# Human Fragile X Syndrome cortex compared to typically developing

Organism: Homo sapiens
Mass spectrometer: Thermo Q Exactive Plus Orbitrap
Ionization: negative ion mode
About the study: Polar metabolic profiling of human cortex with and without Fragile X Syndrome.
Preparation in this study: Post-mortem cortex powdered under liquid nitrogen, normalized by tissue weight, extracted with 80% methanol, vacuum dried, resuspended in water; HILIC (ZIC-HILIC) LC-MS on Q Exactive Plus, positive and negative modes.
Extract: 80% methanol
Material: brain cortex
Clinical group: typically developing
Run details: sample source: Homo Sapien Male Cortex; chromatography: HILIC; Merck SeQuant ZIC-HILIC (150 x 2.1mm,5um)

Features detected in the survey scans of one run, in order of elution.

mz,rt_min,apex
134.035,3.02,2.2e5
150.066,3.02,2.1e5
133.051,3.02,2.0e5
123.055,3.02,2.0e5
159.067,3.02,1.9e5
147.067,3.02,1.9e5
136.051,3.02,1.9e5
82.040,3.02,1.8e5
188.035,3.02,1.6e5
107.043,3.02,1.5e5
122.035,3.02,1.5e5
162.066,3.02,1.5e5
175.062,3.02,1.4e5
186.078,3.02,1.3e5
124.051,3.02,1.2e5
110.035,3.02,1.1e5
144.056,3.02,1.1e5
189.078,3.02,9.9e4
187.062,3.02,9.8e4
172.062,3.02,9.7e4
146.071,3.02,9.7e4
149.046,3.02,9.5e4
177.077,3.02,9.5e4
108.056,3.02,8.8e4
138.066,3.02,8.5e4
93.008,3.02,8.2e4
160.051,3.02,7.7e4
225.089,3.02,7.3e4
213.089,3.02,7.2e4
96.055,3.02,7.1e4
190.073,3.02,6.9e4
183.067,3.02,6.8e4
133.040,3.02,6.7e4
173.046,3.02,6.6e4
137.035,3.02,6.6e4
210.078,3.02,6.5e4
99.019,3.02,6.5e4
213.078,3.02,6.3e4
184.062,3.02,6.2e4
135.055,3.02,6.0e4
